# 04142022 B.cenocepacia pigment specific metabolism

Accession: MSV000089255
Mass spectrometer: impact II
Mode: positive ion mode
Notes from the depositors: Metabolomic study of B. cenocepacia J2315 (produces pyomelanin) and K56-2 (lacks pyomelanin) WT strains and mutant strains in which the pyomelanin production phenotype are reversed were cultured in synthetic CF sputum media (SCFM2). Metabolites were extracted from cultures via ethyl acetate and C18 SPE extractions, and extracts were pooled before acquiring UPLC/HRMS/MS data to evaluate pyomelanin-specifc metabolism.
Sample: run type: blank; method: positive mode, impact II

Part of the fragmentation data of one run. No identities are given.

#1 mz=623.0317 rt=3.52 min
> 125.992	110
> 186.964	60
> 229.922	57
> 248.980	71
> 267.941	90
> 269.937	168
> 274.932	87
> 287.948	95
> 289.943	221
> 290.928	131
> 291.939	110
> 292.924	72
> 309.951	81
> 311.948	72
> 329.958	118
> 331.954	322
> 333.950	102
> 349.965	76
> 351.959	206
> 352.944	89
> 353.957	112
> 373.964	90
> 393.971	510
> 395.965	75
> 413.977	317
> 415.971	256
> 455.987	342
> 457.982	88
> 475.994	353
> 477.989	550
> 478.988	61
> 540.006	913
> 541.010	119
> 558.016	365
> 559.022	57
> 623.032	1000

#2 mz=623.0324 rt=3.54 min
> 125.992	82
> 186.963	64
> 248.981	56
> 267.940	50
> 269.937	129
> 274.933	75
> 287.947	84
> 289.943	154
> 290.006	45
> 290.928	113
> 291.938	85
> 309.951	47
> 311.948	75
> 329.958	88
> 331.954	230
> 333.950	91
> 349.965	58
> 351.960	186
> 352.946	62
> 353.956	109
> 354.942	52
> 373.965	89
> 391.975	85
> 393.972	457
> 395.968	88
> 411.979	73
> 413.976	274
> 415.973	235
> 455.988	286
> 457.985	79
> 475.994	298
> 477.991	499
> 540.007	818
> 541.011	111
> 558.017	324
> 623.032	1000

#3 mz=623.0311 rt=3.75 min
> 125.992	120
> 186.964	87
> 229.921	69
> 245.937	67
> 267.942	74
> 269.938	173
> 274.931	99
> 287.947	115
> 289.943	201
> 290.928	105
> 291.940	106
> 309.951	77
> 311.947	103
> 329.958	88
> 331.954	371
> 333.950	129
> 349.963	73
> 351.961	251
> 352.946	78
> 353.955	117
> 373.963	115
> 391.974	69
> 393.970	532
> 395.967	94
> 411.980	67
> 413.978	327
> 415.973	275
> 455.987	369
> 457.983	115
> 475.993	436
> 477.990	513
> 478.991	74
> 540.007	1000
> 541.010	115
> 558.016	356
> 623.032	909

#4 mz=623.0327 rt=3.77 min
> 125.992	123
> 227.927	61
> 248.980	66
> 267.942	82
> 269.937	166
> 274.933	100
> 287.947	81
> 289.943	240
> 290.928	137
> 291.939	103
> 292.923	56
> 309.952	88
> 311.949	120
> 329.958	117
> 331.954	300
> 333.950	90
> 349.965	61
> 351.961	239
> 352.944	86
> 353.956	136
> 371.967	62
> 373.964	107
> 391.976	67
> 393.971	539
> 395.967	94
> 413.977	342
> 415.972	254
> 455.988	362
> 457.985	105
> 475.993	401
> 477.989	568
> 478.989	62
> 540.007	1000
> 541.009	114
> 558.017	336
> 623.032	949

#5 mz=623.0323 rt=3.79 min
> 125.992	96
> 229.923	58
> 248.981	67
> 267.941	44
> 269.938	103
> 274.933	50
> 287.948	77
> 289.943	138
> 290.927	94
> 291.938	89
> 309.952	53
> 311.947	68
> 329.957	63
> 331.955	229
> 332.940	43
> 333.948	61
> 349.965	48
> 351.960	139
> 352.944	43
> 353.955	78
> 373.966	68
> 391.975	55
> 393.971	369
> 395.968	62
> 411.983	56
> 413.977	206
> 414.969	57
> 415.972	188
> 455.988	221
> 457.981	91
> 475.994	282
> 477.989	357
> 540.006	728
> 541.009	101
> 558.017	244
> 623.033	1000

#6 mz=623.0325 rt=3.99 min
> 125.992	130
> 186.963	78
> 229.923	68
> 248.980	71
> 267.942	71
> 269.936	168
> 274.932	87
> 287.947	85
> 289.944	235
> 290.928	157
> 291.940	111
> 292.925	65
> 309.950	93
> 311.947	126
> 329.958	90
> 331.953	354
> 333.949	102
> 349.964	93
> 351.959	245
> 352.945	73
> 353.955	127
> 373.964	106
> 391.976	68
> 393.970	558
> 395.967	103
> 413.976	374
> 415.974	266
> 416.961	62
> 455.986	340
> 457.983	113
> 475.994	381
> 477.989	547
> 540.007	974
> 541.008	130
> 558.017	380
> 623.032	1000

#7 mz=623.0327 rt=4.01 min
> 125.992	135
> 168.002	60
> 186.964	64
> 267.942	67
> 269.937	150
> 274.933	74
> 287.947	102
> 289.943	221
> 290.927	134
> 291.939	119
> 292.921	70
> 309.950	84
> 311.947	79
> 329.958	112
> 331.954	305
> 333.950	102
> 349.965	62
> 351.960	201
> 352.943	100
> 353.957	126
> 371.968	57
> 373.966	66
> 391.975	72
> 393.971	522
> 395.967	104
> 413.977	331
> 415.972	249
> 455.989	307
> 457.982	100
> 475.993	348
> 477.990	469
> 478.997	62
> 540.007	903
> 541.011	112
> 558.017	316
> 623.032	1000

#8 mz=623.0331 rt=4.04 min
> 125.991	79
> 186.964	48
> 247.933	54
> 248.981	52
> 267.942	65
> 269.938	103
> 274.934	56
> 287.948	51
> 289.944	157
> 290.928	112
> 291.940	85
> 292.922	61
> 309.952	71
> 311.947	79
> 329.959	82
> 331.954	238
> 333.948	61
> 349.963	48
> 351.960	185
> 352.946	81
> 353.954	89
> 371.967	59
> 373.965	76
> 393.971	335
> 395.967	71
> 413.978	250
> 415.973	194
> 455.986	237
> 457.981	95
> 475.993	286
> 477.989	408
> 478.990	59
> 540.007	737
> 541.008	99
> 558.018	285
> 623.033	1000

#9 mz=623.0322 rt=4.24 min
> 125.992	101
> 168.002	67
> 186.963	90
> 229.922	59
> 267.943	65
> 269.936	178
> 274.933	81
> 287.947	84
> 289.943	205
> 290.927	149
> 291.938	130
> 309.950	81
> 311.948	118
> 329.958	103
> 331.954	348
> 333.949	86
> 351.961	239
> 352.943	96
> 353.955	109
> 371.969	58
> 373.964	109
> 391.974	63
> 393.971	500
> 395.967	91
> 413.978	336
> 414.963	59
> 415.972	282
> 455.988	362
> 457.984	98
> 475.994	371
> 477.989	540
> 478.988	73
> 540.007	930
> 541.010	118
> 558.017	303
> 623.032	1000

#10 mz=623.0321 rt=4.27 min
> 125.991	142
> 186.963	86
> 206.970	62
> 229.924	65
> 248.981	91
> 267.942	80
> 269.936	161
> 274.933	70
> 287.947	105
> 289.945	201
> 290.928	145
> 291.939	146
> 309.952	62
> 311.950	106
> 329.958	116
> 331.954	368
> 333.951	99
> 349.965	83
> 351.961	214
> 352.946	61
> 353.957	115
> 373.965	79
> 393.972	560
> 395.967	78
> 411.982	70
> 413.977	339
> 415.972	262
> 455.988	393
> 457.983	114
> 475.993	437
> 477.990	549
> 540.007	934
> 541.009	136
> 558.018	323
> 559.020	65
> 623.032	1000

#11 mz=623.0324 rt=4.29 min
> 125.991	109
> 186.962	48
> 267.940	62
> 269.937	121
> 274.932	46
> 287.947	57
> 289.943	146
> 290.927	91
> 291.940	84
> 309.951	61
> 311.947	74
> 329.959	59
> 331.953	247
> 333.950	71
> 349.964	53
> 351.960	177
> 352.947	65
> 353.955	111
> 373.964	80
> 391.974	67
> 393.971	420
> 395.968	58
> 411.985	56
> 413.978	229
> 415.975	212
> 455.988	264
> 457.986	87
> 475.993	288
> 476.993	46
> 477.990	443
> 478.987	69
> 540.006	783
> 541.010	96
> 558.017	286
> 559.018	49
> 623.032	1000

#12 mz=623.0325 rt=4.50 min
> 125.991	95
> 186.963	98
> 229.922	65
> 267.942	78
> 269.937	164
> 274.932	95
> 287.948	97
> 289.944	217
> 290.927	145
> 291.941	110
> 292.923	81
> 309.951	85
> 311.949	111
> 329.959	114
> 331.953	337
> 333.950	104
> 349.967	105
> 351.961	219
> 352.945	95
> 353.956	138
> 373.965	112
> 391.975	77
> 393.971	571
> 395.969	112
> 411.981	68
> 413.978	316
> 415.973	277
> 455.987	367
> 457.983	120
> 475.994	386
> 477.991	592
> 478.993	77
> 540.007	955
> 541.010	119
> 558.017	363
> 623.032	1000

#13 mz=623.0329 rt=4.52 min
> 125.992	97
> 186.962	46
> 267.940	45
> 269.937	122
> 274.933	64
> 287.950	62
> 289.943	148
> 290.927	99
> 291.939	93
> 309.952	61
> 311.946	70
> 329.957	88
> 331.953	242
> 333.950	107
> 349.964	57
> 351.961	177
> 352.943	48
> 353.957	101
> 371.967	58
> 373.963	65
> 391.974	68
> 393.970	383
> 395.966	72
> 411.983	50
> 413.978	237
> 415.973	213
> 416.958	57
> 455.987	301
> 457.984	96
> 475.993	357
> 477.989	439
> 540.007	799
> 541.010	76
> 558.017	333
> 559.019	46
> 623.032	1000

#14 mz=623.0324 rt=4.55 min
> 125.991	107
> 229.921	49
> 248.981	44
> 267.941	71
> 269.937	105
> 274.932	69
> 287.947	68
> 289.943	129
> 290.929	104
> 291.938	96
> 292.923	46
> 309.953	67
> 311.947	51
> 329.959	57
> 331.954	178
> 333.951	75
> 349.965	45
> 351.960	168
> 352.945	52
> 353.956	84
> 371.970	41
> 373.966	76
> 391.976	50
> 393.972	392
> 395.967	55
> 411.982	51
> 413.978	209
> 415.973	168
> 455.988	245
> 457.985	92
> 475.993	272
> 477.990	351
> 540.007	749
> 541.010	108
> 558.017	274
> 623.032	1000

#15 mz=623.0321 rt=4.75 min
> 125.991	122
> 186.964	75
> 248.980	74
> 267.941	62
> 269.937	116
> 274.932	69
> 287.947	77
> 289.942	221
> 290.926	117
> 291.939	94
> 309.953	63
> 311.948	102
> 329.958	84
> 331.955	261
> 332.940	57
> 333.950	105
> 349.964	76
> 351.960	218
> 352.947	77
> 353.956	98
> 354.944	64
> 373.965	102
> 391.976	71
> 393.970	467
> 395.966	90
> 413.978	301
> 415.972	244
> 455.987	273
> 457.985	97
> 475.993	359
> 477.990	488
> 478.983	76
> 540.007	859
> 541.010	113
> 558.016	295
> 623.031	1000

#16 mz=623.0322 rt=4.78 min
> 125.991	87
> 186.964	55
> 229.921	47
> 245.936	45
> 248.981	54
> 267.940	49
> 269.937	91
> 274.932	71
> 287.949	84
> 289.944	119
> 290.927	92
> 291.940	82
> 292.925	67
> 309.956	53
> 311.949	64
> 329.956	71
> 331.953	232
> 333.949	63
> 349.966	67
> 351.961	167
> 352.948	62
> 353.956	79
> 371.969	51
> 373.964	97
> 393.971	382
> 395.967	92
> 413.978	213
> 415.972	187
> 455.988	292
> 457.984	99
> 475.994	311
> 477.990	454
> 540.006	801
> 541.008	101
> 558.017	272
> 623.032	1000

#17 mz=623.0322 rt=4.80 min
> 125.992	68
> 186.963	39
> 206.968	37
> 248.980	50
> 269.937	111
> 274.932	50
> 287.949	71
> 288.933	40
> 289.943	116
> 290.927	100
> 291.940	77
> 292.923	55
> 309.951	56
> 311.948	50
> 329.959	81
> 331.953	214
> 333.950	72
> 349.964	65
> 351.961	142
> 353.957	51
> 371.967	38
> 373.964	71
> 391.974	62
> 393.971	380
> 395.967	98
> 411.981	48
> 413.978	185
> 415.973	189
> 455.986	269
> 457.986	78
> 475.994	271
> 477.989	391
> 540.006	687
> 541.010	88
> 558.017	268
> 623.032	1000

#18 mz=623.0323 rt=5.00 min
> 125.991	120
> 186.963	67
> 245.938	68
> 247.933	71
> 267.942	105
> 269.937	154
> 274.932	85
> 287.948	103
> 289.944	214
> 290.927	159
> 291.938	132
> 292.922	73
> 311.948	92
> 329.959	100
> 331.954	314
> 333.951	86
> 349.964	82
> 351.961	251
> 352.948	99
> 353.955	122
> 371.968	61
> 373.963	110
> 391.975	67
> 393.970	522
> 395.967	105
> 413.976	324
> 414.965	66
> 415.973	287
> 455.988	356
> 457.984	144
> 475.994	366
> 477.990	512
> 540.007	1000
> 541.009	130
> 558.017	397
> 623.033	993

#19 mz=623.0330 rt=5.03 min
> 125.991	97
> 229.922	43
> 245.938	48
> 248.918	43
> 248.981	45
> 267.940	71
> 269.938	134
> 274.933	60
> 287.947	65
> 288.931	44
> 289.944	155
> 290.928	113
> 291.939	106
> 309.949	73
> 311.946	83
> 329.960	84
> 331.954	250
> 333.950	77
> 349.964	49
> 351.961	187
> 352.944	51
> 353.954	104
> 371.966	58
> 373.965	67
> 393.971	402
> 413.977	247
> 415.973	170
> 455.988	290
> 457.985	93
> 475.994	296
> 477.988	431
> 478.990	64
> 540.007	829
> 541.008	92
> 558.017	335
> 623.032	1000

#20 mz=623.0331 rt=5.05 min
> 125.992	88
> 168.000	57
> 186.963	65
> 204.973	51
> 247.935	45
> 269.938	133
> 274.932	89
> 287.947	95
> 289.943	176
> 290.927	92
> 291.940	90
> 292.924	55
> 309.951	62
> 311.950	72
> 329.958	92
> 331.954	272
> 333.947	82
> 349.966	51
> 351.959	190
> 353.957	111
> 373.965	88
> 391.974	52
> 393.971	433
> 395.966	89
> 411.980	55
> 413.977	253
> 415.973	234
> 455.987	297
> 457.984	86
> 475.994	322
> 477.990	445
> 540.006	813
> 541.010	92
> 558.017	292
> 559.020	53
> 623.032	1000

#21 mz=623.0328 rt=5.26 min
> 125.992	118
> 186.963	58
> 247.934	51
> 248.981	62
> 267.940	81
> 269.936	144
> 274.933	58
> 287.946	56
> 289.943	179
> 290.929	94
> 291.939	135
> 292.923	48
> 309.954	73
> 311.948	81
> 329.958	72
> 331.953	224
> 333.951	94
> 351.961	214
> 352.943	54
> 353.956	100
> 371.968	63
> 373.965	82
> 393.970	421
> 395.965	88
> 413.978	262
> 415.972	227
> 416.961	51
> 455.988	332
> 457.984	97
> 475.993	299
> 477.990	445
> 478.989	67
> 540.005	823
> 541.007	102
> 558.018	296
> 623.032	1000

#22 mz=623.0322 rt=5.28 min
> 125.991	89
> 186.964	54
> 206.970	60
> 267.941	62
> 269.936	109
> 274.935	83
> 287.949	82
> 289.945	151
> 290.928	93
> 291.939	117
> 292.924	59
> 309.950	66
> 311.950	84
> 329.958	70
> 331.954	246
> 333.951	73
> 349.965	62
> 351.961	169
> 352.942	52
> 353.956	119
> 373.964	86
> 391.976	60
> 393.971	422
> 395.968	80
> 411.980	53
> 413.976	239
> 414.963	55
> 415.973	255
> 455.988	281
> 457.984	92
> 475.993	273
> 477.990	407
> 540.007	789
> 541.011	101
> 558.018	281
> 623.033	1000

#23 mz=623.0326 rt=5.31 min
> 125.992	99
> 186.963	81
> 248.980	56
> 267.941	78
> 269.937	132
> 274.932	75
> 287.948	78
> 289.943	133
> 290.928	103
> 291.939	120
> 292.926	62
> 309.952	74
> 311.946	73
> 329.960	75
> 331.953	279
> 333.949	84
> 349.966	68
> 351.960	242
> 352.949	66
> 353.957	104
> 371.966	61
> 373.965	92
> 391.977	57
> 393.971	427
> 395.967	85
> 411.981	48
> 413.977	255
> 415.972	212
> 455.986	263
> 457.984	86
> 475.995	359
> 477.989	418
> 540.007	862
> 541.011	126
> 558.016	338
> 623.032	1000

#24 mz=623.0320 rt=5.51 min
> 125.992	100
> 186.963	65
> 247.931	52
> 248.980	51
> 267.942	75
> 269.937	138
> 274.933	61
> 287.948	96
> 289.943	144
> 290.928	78
> 291.940	103
> 309.950	59
> 311.946	83
> 329.959	86
> 331.954	255
> 332.940	57
> 333.951	95
> 351.961	212
> 352.944	60
> 353.957	89
> 371.968	57
> 373.965	110
> 393.971	380
> 395.967	100
> 411.982	50
> 413.977	256
> 415.973	198
> 455.987	271
> 457.984	79
> 475.994	358
> 477.989	469
> 540.007	822
> 541.007	106
> 558.016	287
> 559.021	51
> 623.032	1000

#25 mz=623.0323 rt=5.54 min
> 125.991	82
> 186.963	48
> 204.975	40
> 206.969	38
> 247.933	34
> 248.981	38
> 267.942	50
> 269.936	140
> 274.932	64
> 287.948	68
> 289.943	146
> 290.927	102
> 291.938	96
> 309.953	48
> 311.948	77
> 329.959	71
> 331.954	214
> 333.950	77
> 351.959	139
> 352.944	39
> 353.954	92
> 373.963	56
> 391.974	50
> 393.971	328
> 395.964	69
> 413.977	219
> 415.971	176
> 416.961	58
> 455.988	282
> 457.984	59
> 475.993	264
> 477.990	402
> 540.006	730
> 541.008	98
> 558.017	302
> 623.032	1000

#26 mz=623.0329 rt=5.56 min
> 125.991	87
> 186.962	74
> 248.980	64
> 267.941	71
> 269.938	143
> 274.932	49
> 287.949	75
> 289.943	182
> 290.927	122
> 291.939	84
> 292.926	68
> 309.954	74
> 311.948	76
> 329.958	81
> 331.954	302
> 333.951	101
> 349.964	51
> 351.961	198
> 352.946	60
> 353.957	86
> 371.970	61
> 373.964	74
> 391.977	55
> 393.971	497
> 395.966	104
> 413.977	283
> 415.974	225
> 455.987	300
> 457.985	102
> 475.994	340
> 477.989	454
> 540.006	866
> 541.009	77
> 558.018	285
> 559.020	57
> 623.031	1000

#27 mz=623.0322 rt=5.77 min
> 125.991	65
> 168.002	59
> 186.964	56
> 248.980	57
> 267.943	63
> 269.936	107
> 274.933	60
> 287.946	85
> 289.944	114
> 290.928	107
> 291.940	101
> 309.952	65
> 311.947	86
> 329.956	56
> 331.954	235
> 333.950	69
> 349.965	59
> 351.960	159
> 352.949	69
> 353.958	99
> 373.966	100
> 391.974	58
> 393.972	346
> 395.966	51
> 411.981	46
> 413.977	220
> 415.972	229
> 455.989	233
> 457.985	82
> 475.994	295
> 477.989	443
> 478.988	72
> 540.007	782
> 541.008	73
> 558.017	291
> 623.031	1000

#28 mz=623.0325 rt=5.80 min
> 125.992	89
> 186.964	65
> 229.923	56
> 245.936	48
> 247.933	54
> 248.917	53
> 269.937	134
> 274.931	48
> 287.947	51
> 289.943	198
> 290.927	113
> 291.939	84
> 292.923	57
> 309.954	66
> 311.949	59
> 329.960	61
> 331.953	236
> 333.952	105
> 351.960	189
> 352.942	63
> 353.955	111
> 373.964	85
> 391.973	69
> 393.970	443
> 395.966	67
> 413.977	228
> 415.972	231
> 455.988	334
> 457.984	83
> 475.994	310
> 477.989	442
> 494.002	40
> 540.006	754
> 541.007	89
> 558.016	266
> 623.031	1000

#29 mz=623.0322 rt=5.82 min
> 125.991	77
> 186.963	57
> 229.921	50
> 248.979	47
> 267.941	59
> 269.936	106
> 274.933	56
> 287.947	72
> 289.943	158
> 290.928	98
> 291.940	86
> 292.924	55
> 309.951	47
> 311.946	71
> 329.957	60
> 331.955	236
> 333.949	88
> 349.963	59
> 351.959	162
> 352.946	54
> 353.955	66
> 371.968	56
> 373.963	69
> 391.974	62
> 393.971	383
> 395.967	72
> 413.976	272
> 415.974	190
> 455.987	281
> 457.983	99
> 475.993	300
> 477.990	441
> 540.006	786
> 541.010	108
> 558.017	276
> 623.032	1000

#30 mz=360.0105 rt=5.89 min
> 195.063	293
> 209.078	92
> 211.145	69
> 245.129	67
> 256.263	73
> 261.137	115
> 279.159	78
> 282.280	474
> 283.280	101
> 284.294	65
> 301.140	137
> 304.259	75
> 311.081	1000
> 312.085	139
> 313.077	79
> 333.061	276
> 351.006	59
> 360.010	208

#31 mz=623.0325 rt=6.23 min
> 125.991	141
> 186.963	93
> 247.931	46
> 267.942	56
> 269.937	114
> 274.932	75
> 287.948	82
> 289.943	154
> 290.927	98
> 291.939	109
> 309.950	54
> 311.948	92
> 329.958	87
> 331.953	283
> 333.950	85
> 349.963	58
> 351.960	169
> 352.941	58
> 353.956	82
> 354.940	48
> 371.968	66
> 373.964	73
> 391.976	60
> 393.971	425
> 395.964	58
> 411.981	45
> 413.977	253
> 415.973	228
> 455.988	299
> 457.983	79
> 475.995	327
> 477.989	439
> 540.006	813
> 541.009	104
> 558.016	377
> 623.032	1000

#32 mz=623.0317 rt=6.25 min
> 125.991	89
> 186.963	65
> 227.926	40
> 248.979	45
> 267.942	56
> 269.937	102
> 274.932	48
> 287.948	74
> 289.943	134
> 290.007	50
> 290.927	124
> 291.939	87
> 292.923	70
> 309.951	49
> 329.958	70
> 331.955	228
> 333.951	85
> 349.962	66
> 351.960	159
> 352.946	61
> 353.956	72
> 373.965	95
> 391.973	52
> 393.970	415
> 395.967	98
> 411.982	55
> 413.977	220
> 415.972	211
> 455.988	339
> 457.982	92
> 475.994	293
> 477.990	474
> 540.006	827
> 541.011	91
> 558.016	282
> 623.031	1000

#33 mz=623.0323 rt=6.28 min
> 125.991	105
> 186.966	56
> 245.938	46
> 248.917	46
> 267.941	59
> 269.937	121
> 274.933	49
> 287.949	99
> 289.943	178
> 290.928	112
> 291.940	86
> 292.924	54
> 309.952	56
> 311.949	53
> 329.957	83
> 331.954	261
> 333.950	79
> 351.959	173
> 353.956	95
> 354.940	50
> 373.965	78
> 391.974	77
> 393.971	378
> 395.967	61
> 411.981	56
> 413.977	245
> 415.972	203
> 455.987	257
> 457.984	96
> 475.994	317
> 477.989	446
> 478.986	69
> 540.006	842
> 541.011	96
> 558.017	303
> 623.032	1000

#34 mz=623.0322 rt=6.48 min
> 125.991	124
> 168.003	44
> 186.964	56
> 229.923	59
> 247.934	47
> 248.980	46
> 269.937	115
> 274.934	64
> 287.947	68
> 289.944	161
> 290.928	106
> 291.939	91
> 311.947	79
> 329.960	68
> 331.953	266
> 333.951	71
> 349.965	52
> 351.961	180
> 352.948	84
> 353.956	89
> 371.967	60
> 373.963	60
> 391.974	44
> 393.971	422
> 394.973	48
> 395.967	61
> 413.978	280
> 415.973	193
> 455.987	263
> 457.985	102
> 475.994	282
> 477.990	393
> 540.006	731
> 541.009	83
> 558.017	305
> 623.031	1000

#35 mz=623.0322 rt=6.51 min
> 125.991	123
> 186.965	50
> 227.927	41
> 267.941	50
> 269.937	89
> 274.932	59
> 287.947	63
> 289.945	117
> 290.928	81
> 291.937	64
> 292.923	51
> 309.952	61
> 311.947	79
> 329.958	89
> 331.953	232
> 333.949	64
> 349.963	62
> 351.960	174
> 353.956	93
> 371.968	48
> 373.966	70
> 391.974	53
> 393.970	396
> 395.966	80
> 411.981	49
> 413.977	214
> 415.974	213
> 455.988	241
> 457.983	75
> 475.994	313
> 477.989	360
> 478.992	63
> 540.007	708
> 541.008	85
> 558.017	249
> 623.032	1000

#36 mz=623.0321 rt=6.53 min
> 125.991	87
> 204.973	50
> 248.979	53
> 267.942	62
> 269.936	103
> 274.934	82
> 287.948	72
> 289.944	193
> 290.927	100
> 291.939	137
> 292.924	53
> 309.952	61
> 311.947	103
> 329.958	78
> 331.954	239
> 333.948	62
> 349.966	70
> 351.960	150
> 352.946	87
> 353.955	94
> 371.970	56
> 373.965	58
> 391.974	83
> 393.970	362
> 395.966	66
> 411.982	52
> 413.978	202
> 415.973	201
> 455.988	298
> 457.984	87
> 475.994	336
> 477.990	456
> 540.006	777
> 541.011	100
> 558.017	250
> 623.031	1000

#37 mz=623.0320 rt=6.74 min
> 125.992	101
> 186.964	58
> 248.980	51
> 267.942	54
> 269.937	152
> 274.932	52
> 287.947	75
> 289.943	196
> 290.928	120
> 291.940	76
> 292.923	61
> 309.951	78
> 311.948	89
> 329.959	86
> 331.953	294
> 333.950	93
> 349.963	66
> 351.960	237
> 352.945	77
> 353.954	110
> 373.964	80
> 391.974	72
> 393.971	440
> 395.965	82
> 411.982	66
> 413.977	296
> 415.974	270
> 455.988	319
> 457.981	88
> 475.993	324
> 477.990	467
> 540.006	875
> 541.007	99
> 558.016	311
> 559.019	46
> 623.031	1000

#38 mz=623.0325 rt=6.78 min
> 125.992	75
> 186.964	77
> 267.943	69
> 269.937	146
> 274.933	69
> 287.949	79
> 289.943	165
> 290.929	91
> 291.940	100
> 292.923	63
> 309.953	56
> 311.950	89
> 329.960	66
> 331.954	254
> 333.950	85
> 349.967	55
> 351.960	187
> 352.943	61
> 353.954	69
> 371.970	65
> 373.965	61
> 391.975	54
> 393.971	385
> 395.967	80
> 413.978	241
> 414.965	55
> 415.974	217
> 416.959	55
> 455.987	286
> 457.983	112
> 475.995	335
> 477.991	489
> 540.007	765
> 541.009	123
> 558.018	311
> 623.032	1000

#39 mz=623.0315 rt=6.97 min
> 125.991	68
> 168.003	41
> 186.963	50
> 229.922	43
> 248.978	56
> 267.941	55
> 269.938	117
> 274.931	48
> 287.947	76
> 288.933	50
> 289.943	140
> 290.929	108
> 291.938	80
> 309.950	59
> 311.949	84
> 329.960	84
> 331.954	237
> 333.949	107
> 349.966	61
> 351.960	119
> 352.947	70
> 353.956	86
> 373.968	77
> 393.971	394
> 395.967	61
> 413.979	239
> 415.973	216
> 455.988	348
> 457.985	98
> 475.994	296
> 477.990	428
> 540.006	813
> 541.008	104
> 558.018	234
> 623.031	1000

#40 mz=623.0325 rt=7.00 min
> 125.991	113
> 186.964	59
> 204.974	41
> 248.981	47
> 267.941	80
> 269.938	68
> 274.932	79
> 287.949	58
> 289.944	145
> 290.928	112
> 291.940	84
> 292.922	58
> 311.946	81
> 329.959	76
> 331.954	228
> 333.950	75
> 349.967	56
> 351.960	128
> 353.957	105
> 371.969	37
> 373.966	70
> 393.971	380
> 395.967	58
> 411.982	39
> 413.977	220
> 415.974	190
> 455.987	207
> 457.983	75
> 475.995	319
> 477.990	354
> 540.007	697
> 541.010	64
> 558.016	224
> 623.032	1000
